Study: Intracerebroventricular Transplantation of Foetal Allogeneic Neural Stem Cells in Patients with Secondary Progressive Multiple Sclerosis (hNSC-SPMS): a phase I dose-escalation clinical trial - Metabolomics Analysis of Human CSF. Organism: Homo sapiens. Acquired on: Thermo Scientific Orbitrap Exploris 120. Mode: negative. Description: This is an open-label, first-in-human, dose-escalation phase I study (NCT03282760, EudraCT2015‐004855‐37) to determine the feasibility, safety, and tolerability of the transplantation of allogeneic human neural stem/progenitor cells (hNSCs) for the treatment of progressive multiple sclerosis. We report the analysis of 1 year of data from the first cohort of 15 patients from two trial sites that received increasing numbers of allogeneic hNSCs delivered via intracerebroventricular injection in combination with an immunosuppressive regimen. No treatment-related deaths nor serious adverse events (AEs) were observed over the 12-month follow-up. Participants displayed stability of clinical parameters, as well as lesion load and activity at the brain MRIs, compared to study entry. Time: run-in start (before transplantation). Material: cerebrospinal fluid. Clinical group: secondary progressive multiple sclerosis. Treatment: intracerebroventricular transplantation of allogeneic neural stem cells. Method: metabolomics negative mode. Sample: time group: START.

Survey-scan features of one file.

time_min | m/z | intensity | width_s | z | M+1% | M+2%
0.62 | 182.8977 | 1.9e5 | 2 | - | - | -
0.62 | 220.9157 | 1.8e5 | 3 | - | - | -
0.62 | 294.7085 | 1.4e5 | 3 | - | - | -
0.62 | 156.9158 | 1.4e5 | 2 | - | - | -
0.62 | 245.1143 | 1.3e5 | 3 | - | - | -
0.62 | 302.0993 | 1.2e5 | 2 | - | - | -
0.62 | 153.8686 | 1.2e5 | 3 | - | - | -
0.62 | 376.0897 | 7.2e4 | 2 | - | - | -
0.62 | 274.1045 | 1.4e6 | 3 | - | - | -
0.62 | 283.9140 | 4.6e5 | 4 | - | - | -
0.62 | 205.0353 | 4.4e5 | 3 | - | - | -
0.62 | 208.9858 | 3.6e5 | 2 | - | - | -
0.62 | 202.0722 | 3.1e5 | 3 | - | - | -
0.62 | 71.0139 | 3.1e5 | 2 | - | - | -
0.62 | 206.8605 | 2.8e5 | 3 | - | - | -
0.62 | 242.9912 | 2.6e5 | 2 | - | - | -
0.62 | 177.0315 | 2.3e5 | 3 | - | - | -
0.62 | 146.0459 | 1.7e5 | 4 | - | - | -
0.62 | 199.8050 | 1.5e5 | 3 | - | - | -
0.62 | 99.0088 | 1.4e5 | 4 | - | - | -
0.62 | 289.1155 | 1.0e5 | 2 | - | - | -
0.62 | 212.9985 | 9.2e4 | 2 | - | - | -
0.63 | 571.1116 | 5.3e5 | 4 | 1 | 49 | 59
0.63 | 211.0014 | 4.0e5 | 3 | - | - | -
0.63 | 558.1675 | 3.2e5 | 3 | - | - | -
0.63 | 333.0592 | 2.8e5 | 2 | - | - | -
0.63 | 197.8079 | 2.8e5 | 3 | - | - | -
0.63 | 259.0224 | 2.8e5 | 5 | - | - | -
0.63 | 195.8109 | 2.5e5 | 3 | - | - | -
0.63 | 838.0058 | 2.2e5 | 2 | - | - | -
0.63 | 248.0235 | 1.9e5 | 3 | - | - | -
0.63 | 228.9935 | 1.9e5 | 2 | - | - | -
0.63 | 259.0130 | 1.6e5 | 3 | - | - | -
0.63 | 292.7122 | 1.6e5 | 2 | - | - | -
0.63 | 142.9986 | 1.5e5 | 2 | - | - | -
0.63 | 290.0881 | 1.5e5 | 3 | - | - | -
0.63 | 285.0729 | 1.4e5 | 6 | - | - | -
0.63 | 93.0207 | 1.4e5 | 4 | - | - | -
0.63 | 201.0709 | 1.3e5 | 4 | - | - | -
0.63 | 204.0335 | 1.3e5 | 3 | - | - | -
0.63 | 169.8319 | 1.0e5 | 2 | - | - | -
0.63 | 264.9521 | 1.0e5 | 4 | - | - | -
0.63 | 155.8657 | 9.3e4 | 3 | - | - | -
0.63 | 136.8931 | 8.5e4 | 2 | - | - | -
0.63 | 594.1442 | 7.9e4 | 2 | - | - | -
0.63 | 72.9931 | 7.9e4 | 5 | - | - | -
0.63 | 365.2463 | 2.5e5 | 3 | - | - | -
0.63 | 231.0986 | 1.8e5 | 2 | - | - | -
0.63 | 647.1275 | 1.6e5 | 3 | 1 | 59 | -
0.63 | 160.8421 | 1.6e5 | 3 | - | - | -
0.63 | 355.0881 | 1.5e5 | 3 | - | - | -
0.63 | 260.0888 | 1.5e5 | 2 | - | - | -
0.63 | 307.1148 | 9.4e4 | 3 | - | - | -
0.64 | 147.0299 | 9.1e5 | 2 | - | - | -
0.64 | 226.9964 | 7.4e5 | 2 | - | - | -
0.64 | 75.0088 | 5.6e5 | 3 | - | - | -
0.64 | 149.0456 | 4.8e5 | 3 | - | - | -
0.64 | 267.0722 | 4.5e5 | 3 | - | - | -
0.64 | 209.0302 | 3.1e5 | 3 | - | - | -
0.64 | 78.9591 | 2.2e5 | 5 | - | - | -
0.64 | 174.0170 | 1.6e5 | 2 | - | - | -
0.64 | 132.0303 | 1.5e5 | 3 | - | - | -
0.64 | 423.0741 | 1.4e5 | 3 | - | - | -
0.64 | 89.9697 | 1.2e5 | 2 | - | - | -
0.64 | 199.0191 | 1.2e5 | 3 | - | - | -
0.64 | 783.0059 | 1.1e5 | 1 | - | - | -
0.64 | 254.0782 | 1.1e5 | 2 | - | - | -
0.64 | 261.9846 | 1.0e5 | 1 | - | - | -
0.64 | 171.0064 | 1.0e6 | 3 | - | - | -
0.64 | 179.0561 | 6.2e5 | 2 | - | - | -
0.64 | 70.9461 | 3.5e5 | 2 | - | - | -
0.64 | 193.0352 | 3.0e5 | 3 | - | - | -
0.64 | 197.0222 | 2.8e5 | 3 | - | - | -
0.64 | 241.0119 | 2.6e5 | 3 | - | - | -
0.64 | 353.0593 | 1.8e5 | 2 | - | - | -
0.64 | 87.9726 | 1.8e5 | 1 | - | - | -
0.64 | 694.6662 | 1.8e5 | 2 | - | - | -
0.64 | 170.8324 | 1.6e5 | 3 | - | - | -
0.64 | 98.9668 | 1.5e5 | 2 | - | - | -
0.64 | 646.1308 | 1.5e5 | 3 | - | - | -
0.64 | 225.0615 | 1.2e5 | 3 | - | - | -
0.65 | 105.0194 | 1.4e6 | 3 | - | - | -
0.65 | 497.0928 | 7.5e5 | 4 | 1 | 30 | 59
0.65 | 80.9749 | 4.4e5 | 4 | - | - | -
0.65 | 142.9729 | 4.3e5 | 1 | - | - | -
0.65 | 140.9759 | 3.8e5 | 2 | - | - | -
0.65 | 296.0381 | 3.5e5 | 2 | - | - | -
0.65 | 193.9788 | 3.3e5 | 2 | - | - | -
0.65 | 696.6639 | 2.9e5 | 1 | - | - | -
0.65 | 195.9760 | 2.6e5 | 2 | - | - | -
0.65 | 72.9431 | 2.4e5 | 3 | - | - | -
0.65 | 82.9719 | 1.9e5 | 4 | - | - | -
0.65 | 836.6756 | 1.9e5 | 1 | - | - | -
0.65 | 874.0061 | 1.8e5 | 1 | - | - | -
0.65 | 337.0776 | 1.4e5 | 2 | - | - | -
0.65 | 396.1147 | 1.3e5 | 3 | - | - | -
0.65 | 288.7784 | 1.1e5 | 3 | - | - | -
0.65 | 125.9464 | 9.1e4 | 2 | - | - | -
0.65 | 148.8639 | 1.3e6 | 1 | - | - | -
0.65 | 167.8344 | 8.5e5 | 3 | - | - | -
0.65 | 170.8294 | 4.0e5 | 2 | - | - | -
0.65 | 197.9732 | 1.3e5 | 2 | - | - | -
0.65 | 344.0755 | 1.1e5 | 2 | - | - | -
0.65 | 154.9337 | 6.6e5 | 1 | - | - | -
0.65 | 182.9472 | 6.1e5 | 1 | - | - | -
0.66 | 184.9443 | 5.0e5 | 1 | - | - | -
0.66 | 508.6235 | 1.2e6 | 1 | - | - | -
0.66 | 390.7094 | 1.0e6 | 1 | - | - | -
0.66 | 332.7508 | 9.9e5 | 1 | - | - | -
0.66 | 156.8778 | 6.7e5 | 1 | - | - | -
0.67 | 682.4993 | 1.4e6 | 1 | - | - | -
0.67 | 802.4109 | 1.2e6 | 1 | - | - | -
0.67 | 624.5407 | 1.1e6 | 1 | - | - | -
0.67 | 286.7719 | 9.8e5 | 1 | - | - | -
0.67 | 282.7778 | 7.2e5 | 1 | - | - | -
0.67 | 232.9834 | 6.6e5 | 1 | - | - | -
0.67 | 192.9885 | 5.5e5 | 1 | - | - | -
0.67 | 108.9020 | 5.2e5 | 1 | - | - | -
0.67 | 220.8710 | 1.4e6 | 1 | - | - | -
0.67 | 260.9792 | 9.8e5 | 1 | - | - | -
0.67 | 80.9169 | 7.1e5 | 2 | - | - | -
0.67 | 124.9914 | 6.6e5 | 1 | - | - | -
0.67 | 320.9348 | 6.2e5 | 1 | - | - | -
0.67 | 436.8519 | 5.5e5 | 1 | - | - | -
0.67 | 494.8106 | 5.1e5 | 1 | - | - | -
0.68 | 218.8741 | 1.3e6 | 1 | - | - | -
0.68 | 205.0175 | 8.1e5 | 1 | - | - | -
0.68 | 432.9661 | 1.3e6 | 1 | - | - | -
0.68 | 584.9465 | 1.2e6 | 1 | - | - | -
0.68 | 416.9535 | 1.1e6 | 1 | - | - | -
0.68 | 570.9308 | 1.1e6 | 1 | - | - | -
0.68 | 213.0171 | 1.1e6 | 1 | - | - | -
0.68 | 184.9599 | 1.0e6 | 1 | - | - | -
0.68 | 219.0455 | 9.7e5 | 1 | - | - | -
0.68 | 320.9712 | 9.1e5 | 1 | - | - | -
0.68 | 200.9726 | 8.7e5 | 1 | - | - | -
0.68 | 128.0354 | 8.7e5 | 1 | - | - | -
0.68 | 262.9762 | 6.2e5 | 2 | - | - | -
0.68 | 485.0240 | 4.4e5 | 1 | - | - | -
0.68 | 74.9619 | 3.5e5 | 4 | - | - | -
0.69 | 701.0228 | 1.3e6 | 1 | - | - | -
0.69 | 715.0385 | 1.3e6 | 1 | - | - | -
0.69 | 325.1253 | 1.2e6 | 1 | - | - | -
0.69 | 309.0681 | 8.7e5 | 1 | - | - | -
0.69 | 187.0378 | 8.6e5 | 1 | - | - | -
0.69 | 177.0404 | 8.2e5 | 1 | - | - | -
0.69 | 605.0041 | 7.6e5 | 1 | - | - | -
0.69 | 344.9792 | 7.6e5 | 1 | - | - | -
0.69 | 391.0711 | 6.4e5 | 2 | - | - | -
0.69 | 200.0541 | 6.0e5 | 1 | - | - | -
0.69 | 426.9823 | 5.8e5 | 1 | - | - | -
0.69 | 307.0647 | 5.8e5 | 1 | - | - | -
0.69 | 632.9522 | 5.6e5 | 1 | - | - | -
0.69 | 186.0384 | 4.7e5 | 1 | - | - | -
0.69 | 541.0616 | 4.5e5 | 1 | - | - | -
0.69 | 508.9853 | 4.2e5 | 1 | - | - | -
0.69 | 295.0524 | 4.1e5 | 1 | - | - | -
0.69 | 567.0062 | 3.3e5 | 1 | - | - | -
0.69 | 404.9712 | 2.2e5 | 2 | - | - | -
0.69 | 672.9915 | 1.9e5 | 4 | - | - | -
0.69 | 85.0295 | 1.1e6 | 2 | - | - | -
0.69 | 130.0622 | 1.0e6 | 1 | - | - | -
0.69 | 118.0510 | 9.0e5 | 2 | - | - | -
0.69 | 235.0201 | 7.0e5 | 1 | - | - | -
0.69 | 403.0834 | 6.7e5 | 1 | - | - | -
0.69 | 738.9998 | 6.4e5 | 8 | - | - | -
0.69 | 724.9842 | 5.7e5 | 8 | - | - | -
0.69 | 73.0295 | 5.1e5 | 2 | - | - | -
0.69 | 159.0299 | 5.0e5 | 1 | - | - | -
0.69 | 473.0743 | 5.0e5 | 1 | - | - | -
0.69 | 125.0245 | 4.7e5 | 1 | - | - | -
0.69 | 459.0585 | 4.7e5 | 1 | - | - | -
0.69 | 377.0554 | 4.5e5 | 1 | - | - | -
0.69 | 139.0013 | 4.0e5 | 1 | - | - | -
0.69 | 298.1143 | 3.8e5 | 1 | - | - | -
0.69 | 343.0621 | 3.7e5 | 1 | - | - | -
0.69 | 247.0435 | 3.5e5 | 1 | - | - | -
0.69 | 806.9871 | 3.4e5 | 3 | - | - | -
0.69 | 635.0147 | 3.0e5 | 1 | - | - | -
0.69 | 413.0530 | 2.7e5 | 2 | - | - | -
0.69 | 649.0303 | 2.7e5 | 2 | - | - | -
0.69 | 481.0407 | 2.0e5 | 1 | - | - | -
0.69 | 97.0295 | 1.8e5 | 1 | - | - | -
0.70 | 154.0622 | 1.3e6 | 2 | - | - | -
0.70 | 628.9657 | 5.7e5 | 4 | - | - | -
0.70 | 480.9904 | 5.1e5 | 8 | - | - | -
0.70 | 249.0468 | 4.2e5 | 2 | - | - | -
0.70 | 710.9686 | 3.0e5 | 2 | - | - | -
0.70 | 74.0248 | 2.7e5 | 5 | - | - | -
0.70 | 83.0251 | 2.5e5 | 1 | - | - | -
0.70 | 614.9499 | 2.3e5 | 1 | - | - | -
0.70 | 165.0768 | 1.2e6 | 1 | - | - | -
0.70 | 157.0871 | 5.5e5 | 1 | - | - | -
0.70 | 245.0642 | 4.3e5 | 1 | - | - | -
0.70 | 256.0593 | 1.6e5 | 1 | - | - | -
0.71 | 197.0431 | 1.2e6 | 1 | - | - | -
0.71 | 280.0779 | 1.2e6 | 1 | - | - | -
0.71 | 296.1351 | 1.1e6 | 1 | - | - | -
0.71 | 111.0088 | 1.1e6 | 1 | - | - | -
0.71 | 310.1509 | 1.0e6 | 1 | - | - | -
0.71 | 362.0809 | 1.0e6 | 1 | - | - | -
0.71 | 226.9964 | 7.7e5 | 1 | - | - | -
0.71 | 233.0303 | 7.4e5 | 1 | - | - | -
0.71 | 191.0197 | 7.2e5 | 1 | - | - | -
0.71 | 245.0780 | 5.4e5 | 1 | - | - | -
0.71 | 183.0275 | 4.0e5 | 2 | - | - | -
0.71 | 83.0139 | 3.4e5 | 4 | - | - | -
0.71 | 130.9442 | 3.2e5 | 4 | - | - | -
0.71 | 171.1027 | 2.3e5 | 4 | - | - | -
0.71 | 532.9467 | 2.2e5 | 1 | - | - | -
0.71 | 398.9874 | 9.5e5 | 5 | - | - | -
0.71 | 370.9924 | 8.2e5 | 3 | - | - | -
0.71 | 546.9625 | 7.8e5 | 8 | - | - | -
0.71 | 586.9555 | 4.4e5 | 4 | - | - | -
0.71 | 572.9754 | 3.4e5 | 4 | - | - | -
0.71 | 712.9838 | 2.2e5 | 2 | - | - | -
0.72 | 642.9811 | 9.0e5 | 8 | - | - | -
0.72 | 464.9592 | 7.6e5 | 8 | - | - | -
0.72 | 246.0747 | 5.7e5 | 2 | - | - | -
0.72 | 830.9486 | 4.5e5 | 7 | - | - | -
0.72 | 592.9549 | 4.3e5 | 2 | - | - | -
0.72 | 504.9519 | 4.1e5 | 8 | - | - | -
0.72 | 668.9577 | 3.5e5 | 5 | - | - | -
0.72 | 626.9481 | 2.5e5 | 2 | - | - | -
0.72 | 232.0592 | 2.3e5 | 1 | - | - | -
0.72 | 755.9527 | 2.2e5 | 2 | - | - | -
0.72 | 385.0081 | 1.4e6 | 3 | - | - | -
0.72 | 600.9708 | 1.2e6 | 7 | - | - | -
0.72 | 467.0113 | 5.0e5 | 3 | - | - | -
0.72 | 234.9812 | 4.7e5 | 5 | - | - | -
0.72 | 778.9922 | 4.6e5 | 6 | - | - | -
0.72 | 152.9782 | 3.1e5 | 6 | - | - | -
0.72 | 567.0274 | 3.0e5 | 5 | - | - | -
0.72 | 531.9570 | 2.9e5 | 6 | - | - | -
0.72 | 356.9769 | 2.8e5 | 2 | - | - | -
0.72 | 452.9956 | 2.6e5 | 4 | - | - | -
0.72 | 490.9725 | 2.5e5 | 5 | - | - | -
0.72 | 546.4743 | 2.5e5 | 6 | - | - | -
0.72 | 408.9693 | 2.3e5 | 5 | - | - | -
0.72 | 594.9898 | 2.1e5 | 2 | - | - | -
0.72 | 763.9649 | 1.9e5 | 6 | - | - | -
0.72 | 549.0143 | 1.9e5 | 2 | - | - | -
0.72 | 576.9734 | 1.7e5 | 3 | - | - | -
0.72 | 127.0387 | 1.4e5 | 2 | - | - | -
0.73 | 656.9967 | 1.4e6 | 8 | - | - | -
0.73 | 802.9535 | 7.3e5 | 6 | - | - | -
0.73 | 538.9648 | 7.1e5 | 6 | - | - | -
0.73 | 599.9620 | 6.4e5 | 6 | - | - | -
0.73 | 748.9453 | 6.4e5 | 6 | - | - | -
0.73 | 288.9894 | 6.3e5 | 3 | - | - | -
0.73 | 382.9560 | 6.2e5 | 8 | - | - | -
0.73 | 620.9680 | 5.2e5 | 6 | - | - | -
0.73 | 706.9352 | 4.9e5 | 6 | - | - | -
0.73 | 542.9287 | 4.8e5 | 8 | - | - | -
0.73 | 548.9569 | 4.0e5 | 7 | - | - | -
0.73 | 764.9770 | 4.0e5 | 7 | - | - | -
0.73 | 812.8993 | 3.5e5 | 6 | - | - | -
0.73 | 544.9631 | 3.0e5 | 2 | - | - | -
0.73 | 615.9898 | 2.8e5 | 7 | - | - | -
0.73 | 476.9573 | 2.7e5 | 4 | - | - | -
0.73 | 120.0316 | 2.7e5 | 46 | - | - | -
0.73 | 658.9758 | 2.6e5 | 4 | - | - | -
0.73 | 369.9802 | 2.5e5 | 5 | - | - | -
0.73 | 244.9631 | 2.5e5 | 4 | - | - | -
0.73 | 674.9563 | 2.3e5 | 5 | - | - | -
0.73 | 590.9394 | 2.2e5 | 2 | - | - | -
0.73 | 510.9800 | 2.1e5 | 7 | - | - | -
0.73 | 466.9749 | 2.0e5 | 3 | - | - | -
0.73 | 840.8910 | 1.9e5 | 6 | - | - | -
0.73 | 507.1214 | 1.4e5 | 4 | - | - | -
0.73 | 518.9674 | 1.4e6 | 7 | 1 | 13 | -
0.73 | 354.9611 | 1.2e6 | 8 | - | - | -
0.73 | 316.9843 | 1.0e6 | 6 | - | - | -
0.73 | 182.9887 | 9.2e5 | 9 | - | - | -
0.73 | 720.9503 | 9.2e5 | 6 | - | - | -
0.73 | 591.0249 | 7.7e5 | 8 | - | - | -
0.73 | 682.9739 | 6.1e5 | 8 | - | - | -
0.73 | 854.9095 | 5.6e5 | 6 | - | - | -
0.73 | 164.9782 | 5.2e5 | 6 | - | - | -
0.73 | 142.9962 | 5.2e5 | 7 | - | - | -
0.73 | 788.9379 | 4.6e5 | 6 | - | - | -
0.73 | 714.9518 | 3.7e5 | 4 | - | - | -
0.73 | 124.0016 | 3.5e5 | 6 | - | - | -
0.73 | 422.9486 | 3.4e5 | 9 | - | - | -
0.73 | 221.0019 | 3.3e5 | 4 | - | - | -
0.73 | 346.9738 | 3.0e5 | 7 | - | - | -
0.73 | 730.8965 | 2.9e5 | 6 | - | - | -
0.73 | 548.9287 | 2.8e5 | 6 | - | - | -
0.73 | 816.9323 | 2.6e5 | 3 | - | - | -
0.73 | 672.9708 | 2.6e5 | 7 | - | - | -
0.73 | 672.9406 | 2.5e5 | 2 | - | - | -
0.73 | 734.9479 | 2.4e5 | 2 | - | - | -
0.73 | 912.9514 | 2.3e5 | 8 | - | - | -
0.73 | 585.9653 | 2.1e5 | 3 | - | - | -
0.73 | 679.9202 | 2.1e5 | 6 | - | - | -
0.73 | 156.9650 | 1.4e5 | 2 | - | - | -
0.74 | 436.9643 | 1.3e6 | 8 | - | - | -
0.74 | 638.9471 | 1.2e6 | 6 | - | - | -
0.74 | 666.9424 | 1.0e6 | 7 | - | - | -
0.74 | 75.0088 | 1.0e6 | 6 | - | - | -
0.74 | 442.9926 | 6.2e5 | 6 | - | - | -
0.74 | 570.9416 | 5.7e5 | 6 | - | - | -
0.74 | 360.9895 | 5.2e5 | 8 | - | - | -
0.74 | 884.9568 | 4.9e5 | 6 | - | - | -
0.74 | 466.9539 | 4.6e5 | 7 | - | - | -
0.74 | 562.9254 | 4.3e5 | 6 | - | - | -
0.74 | 300.9530 | 4.0e5 | 9 | - | - | -
0.74 | 870.9408 | 3.6e5 | 6 | - | - | -
0.74 | 551.9531 | 3.3e5 | 6 | - | - | -
0.74 | 894.9020 | 3.0e5 | 6 | - | - | -
0.74 | 796.8677 | 2.7e5 | 6 | - | - | -
0.74 | 278.9865 | 2.6e5 | 8 | - | - | -
0.74 | 719.9252 | 2.6e5 | 1 | - | - | -
0.74 | 731.9046 | 2.4e5 | 5 | - | - | -
0.74 | 599.4569 | 2.4e5 | 1 | - | - | -
0.74 | 607.9493 | 2.2e5 | 5 | - | - | -
0.74 | 672.9115 | 2.1e5 | 2 | - | - | -
0.74 | 587.9815 | 2.1e5 | 5 | - | - | -
0.74 | 526.8974 | 1.7e5 | 4 | - | - | -
0.74 | 696.9891 | 1.2e6 | 7 | - | - | -
0.74 | 644.9287 | 6.3e5 | 5 | - | - | -
0.74 | 690.9034 | 6.0e5 | 6 | - | - | -
0.74 | 651.9370 | 5.9e5 | 6 | - | - | -
0.74 | 524.9676 | 5.1e5 | 5 | - | - | -
0.74 | 577.0096 | 4.5e5 | 8 | - | - | -
0.74 | 656.9102 | 4.3e5 | 6 | - | - | -
0.74 | 700.9540 | 3.9e5 | 6 | - | - | -
0.74 | 604.9354 | 3.6e5 | 5 | - | - | -
0.74 | 787.9283 | 3.5e5 | 6 | - | - | -
0.74 | 758.9089 | 3.1e5 | 3 | - | - | -
0.74 | 716.8992 | 3.1e5 | 5 | - | - | -
0.74 | 551.4470 | 3.0e5 | 3 | - | - | -
0.74 | 428.9770 | 2.9e5 | 8 | - | - | -
0.74 | 619.9299 | 2.8e5 | 6 | - | - | -
0.74 | 640.4579 | 2.6e5 | 3 | - | - | -
0.74 | 850.8759 | 2.5e5 | 5 | - | - | -
0.74 | 326.9663 | 2.4e5 | 4 | - | - | -
0.74 | 633.4500 | 2.3e5 | 6 | - | - | -
0.74 | 578.9284 | 2.0e5 | 2 | - | - | -
0.74 | 884.8993 | 1.9e5 | 3 | - | - | -
0.74 | 693.9179 | 1.9e5 | 2 | - | - | -
0.74 | 525.0164 | 1.8e5 | 3 | - | - | -
0.74 | 619.9567 | 1.5e5 | 2 | - | - | -
0.74 | 91.0221 | 1.0e6 | 5 | - | - | -
0.74 | 558.9610 | 7.2e5 | 6 | - | - | -
0.74 | 606.9705 | 7.1e5 | 6 | 2 | 37 | -
0.74 | 218.9499 | 3.8e5 | 4 | - | - | -
0.74 | 543.9376 | 3.2e5 | 6 | 1 | 46 | -
0.74 | 765.9176 | 3.1e5 | 6 | - | - | -
0.74 | 678.9227 | 2.9e5 | 6 | - | - | -
0.74 | 820.9162 | 2.8e5 | 6 | - | - | -
0.74 | 686.8694 | 2.5e5 | 7 | - | - | -
0.75 | 100.9857 | 6.3e5 | 13 | - | - | -
0.75 | 558.4548 | 2.3e5 | 5 | - | - | -
0.75 | 811.8903 | 2.1e5 | 5 | - | - | -
0.75 | 653.4464 | 2.0e5 | 4 | - | - | -
0.75 | 587.4758 | 2.0e5 | 2 | - | - | -
0.75 | 578.4511 | 1.9e5 | 5 | 2 | 71 | -
0.75 | 758.8888 | 1.6e5 | 2 | - | - | -
0.75 | 638.9185 | 1.5e5 | 5 | - | - | -
0.75 | 799.8850 | 1.4e5 | 4 | - | - | -
0.75 | 584.9392 | 9.7e5 | 7 | 1 | 20 | -
0.75 | 556.9442 | 8.4e5 | 7 | - | - | -
0.75 | 577.9494 | 7.0e5 | 6 | 1 | 20 | -
0.75 | 652.9441 | 6.5e5 | 6 | - | - | -
0.75 | 502.9361 | 6.3e5 | 8 | - | - | -
0.75 | 630.9316 | 5.7e5 | 5 | - | - | -
0.75 | 826.9149 | 5.6e5 | 6 | - | - | -
0.75 | 671.9328 | 4.7e5 | 5 | - | - | -
0.75 | 908.9178 | 4.1e5 | 6 | - | - | -
0.75 | 329.9878 | 3.9e5 | 8 | - | - | -
0.75 | 529.9402 | 3.5e5 | 6 | - | - | -
0.75 | 630.9595 | 3.5e5 | 7 | - | - | -
0.75 | 721.9576 | 3.4e5 | 4 | - | - | -
0.75 | 563.9337 | 3.1e5 | 4 | - | - | -
0.75 | 412.9457 | 2.8e5 | 8 | - | - | -
0.75 | 642.9121 | 2.8e5 | 5 | - | - | -
0.75 | 799.9105 | 2.6e5 | 5 | - | - | -
0.75 | 483.9657 | 2.6e5 | 6 | - | - | -
0.75 | 599.9339 | 2.6e5 | 4 | - | - | -
0.75 | 648.8931 | 2.4e5 | 6 | - | - | -
0.75 | 720.8927 | 2.3e5 | 6 | - | - | -
0.75 | 601.9746 | 2.3e5 | 7 | - | - | -
0.75 | 605.0042 | 2.2e5 | 4 | - | - | -
0.75 | 616.9443 | 2.1e5 | 7 | - | - | -
0.75 | 220.9446 | 1.8e5 | 3 | - | - | -
0.75 | 177.0405 | 1.5e5 | 2 | - | - | -
0.76 | 704.9192 | 9.9e5 | 6 | - | - | -
0.76 | 744.9117 | 6.1e5 | 6 | 1 | 74 | -
0.76 | 247.9845 | 4.8e5 | 7 | - | - | -
0.76 | 580.9054 | 4.1e5 | 7 | - | - | -
0.76 | 688.9733 | 2.9e5 | 6 | - | - | -
0.76 | 936.9125 | 2.6e5 | 6 | - | - | -
0.76 | 750.8935 | 2.6e5 | 6 | - | - | -
0.76 | 806.9190 | 2.4e5 | 4 | - | - | -
0.76 | 570.4354 | 1.7e5 | 2 | - | - | -
0.76 | 652.9147 | 1.6e5 | 4 | - | - | -
0.76 | 622.9161 | 8.0e5 | 6 | 1 | 65 | -
0.76 | 550.9456 | 6.1e5 | 4 | - | - | -
0.76 | 664.9253 | 4.6e5 | 6 | - | - | -
